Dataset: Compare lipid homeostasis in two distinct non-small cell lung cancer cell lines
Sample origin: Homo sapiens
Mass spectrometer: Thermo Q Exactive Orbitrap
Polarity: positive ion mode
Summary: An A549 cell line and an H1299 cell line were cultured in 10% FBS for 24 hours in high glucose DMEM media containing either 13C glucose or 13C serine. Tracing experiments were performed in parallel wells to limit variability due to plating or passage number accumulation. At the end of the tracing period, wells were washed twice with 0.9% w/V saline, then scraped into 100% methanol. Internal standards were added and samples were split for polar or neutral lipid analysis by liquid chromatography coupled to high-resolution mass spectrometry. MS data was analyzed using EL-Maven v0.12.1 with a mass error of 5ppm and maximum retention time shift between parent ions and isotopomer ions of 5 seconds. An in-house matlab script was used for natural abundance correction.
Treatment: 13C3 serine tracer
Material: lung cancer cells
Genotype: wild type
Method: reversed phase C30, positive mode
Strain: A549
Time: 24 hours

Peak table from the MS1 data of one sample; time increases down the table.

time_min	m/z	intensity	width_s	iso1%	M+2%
18.12	779.7231	2.3e5	8	-	-
18.12	240.2512	1.9e5	14	-	-
18.12	792.7383	1.5e5	5	-	-
18.13	421.3460	4.3e5	6	34	-
18.13	907.6841	3.2e5	9	58	-
18.13	976.6366	2.9e5	18	-	-
18.13	383.3304	2.0e5	10	-	-
18.15	974.6379	4.0e5	15	-	-
18.15	769.5545	2.5e5	11	-	-
18.15	621.6283	1.7e5	14	-	-
18.15	651.6404	1.7e5	11	-	-
18.16	770.7122	3.7e5	11	73	-
18.18	265.2522	1.9e5	12	-	-
18.19	675.6771	2.1e5	9	-	-
18.19	1097.9876	1.9e5	12	-	-
18.20	1022.9724	3.1e5	9	-	-
18.20	286.2160	1.9e5	5	-	-
18.20	442.3370	1.7e5	16	-	-
18.20	519.4053	1.4e5	9	-	-
18.22	696.6968	3.4e5	14	-	-
18.22	739.7473	3.3e5	17	-	-
18.22	1007.9439	3.1e5	7	-	-
18.22	1072.9774	2.9e5	8	107	-
18.22	994.9490	2.1e5	7	-	-
18.22	399.3463	1.4e5	21	-	-
18.23	1001.8613	2.8e5	6	-	-
18.23	417.3760	1.6e5	9	-	-
18.25	1000.9032	4.1e5	7	-	-
18.25	961.8916	3.8e5	9	72	-
18.26	540.5259	3.3e5	6	-	-
18.26	397.4232	2.1e5	21	-	-
18.26	384.2951	1.6e5	11	-	-
18.26	300.2317	1.6e5	13	-	-
18.27	526.2927	2.1e5	9	-	-
18.29	726.5432	3.0e5	4	-	-
18.30	883.6198	4.2e5	14	-	-
18.30	507.3507	1.8e5	5	-	-
18.30	651.6402	1.5e5	54	-	-
18.32	718.5749	4.0e5	10	61	-
18.32	384.2740	1.5e5	50	-	-
18.33	709.6115	3.8e5	6	-	-
18.33	789.7206	3.0e5	24	-	-
18.33	426.3725	3.0e5	5	-	-
18.33	680.6737	1.9e5	24	-	-
18.33	356.2788	1.5e5	8	-	-
18.35	999.8691	2.7e5	48	-	-
18.35	912.5637	2.0e5	18	-	-
18.35	744.5892	1.7e5	10	-	-
18.36	732.6097	3.5e5	8	-	-
18.36	907.8435	2.2e5	6	-	-
18.36	442.3372	1.7e5	8	-	-
18.36	775.7397	1.7e5	8	-	-
18.38	733.6132	3.4e5	8	-	-
18.38	850.5530	2.5e5	9	55	-
18.38	1013.9428	2.5e5	17	-	-
18.38	646.6328	2.3e5	8	-	-
18.38	556.4417	2.2e5	48	-	-
18.38	792.5545	2.0e5	6	-	-
18.38	478.3886	1.9e5	9	-	-
18.39	796.7114	3.1e5	24	-	-
18.39	867.5433	2.7e5	11	62	-
18.39	711.6390	2.1e5	11	-	-
18.39	954.6140	2.0e5	9	-	-
18.39	269.2106	1.7e5	10	-	-
18.39	631.5960	1.6e5	17	-	-
18.39	770.7118	1.4e5	7	-	-
18.40	1248.0475	2.5e5	7	-	-
18.42	548.4264	1.6e5	22	-	-
18.43	808.5810	4.4e5	15	57	-
18.43	864.5774	3.2e5	12	-	-
18.45	593.5976	4.5e5	9	46	-
18.45	630.5926	3.8e5	11	-	-
18.45	799.5431	3.4e5	8	-	-
18.46	577.5166	1.8e5	7	-	-
18.46	605.5484	1.4e5	14	-	-
18.47	740.5206	4.8e5	8	40	-
18.47	840.5275	3.4e5	9	55	55
18.47	862.5727	3.2e5	12	-	-
18.47	1248.5513	3.0e5	12	108	-
18.47	1220.3436	2.7e5	5	115	-
18.47	754.7385	2.5e5	42	-	-
18.49	625.5875	4.3e5	21	60	-
18.49	489.3938	2.2e5	11	-	-
18.49	977.9217	1.6e5	5	-	-
18.50	603.5339	1.8e5	5	-	-
18.50	784.5041	1.6e5	10	-	-
18.50	907.6819	1.5e5	7	-	-
18.52	1012.9413	3.0e5	4	-	-
18.52	723.5313	3.0e5	13	-	-
18.52	1023.8359	1.8e5	9	-	-
18.55	1380.1888	4.8e5	10	116	-
18.55	794.5440	3.2e5	9	-	-
18.55	792.5414	3.0e5	7	-	-
18.55	727.6720	2.4e5	9	-	-
18.55	1360.2201	1.8e5	10	125	-
18.56	480.3083	4.0e5	7	-	-
18.56	492.4044	1.7e5	57	-	-
18.56	536.5043	1.5e5	15	-	-
18.57	1094.9627	2.0e5	8	-	-
18.57	739.7471	1.7e5	16	-	-
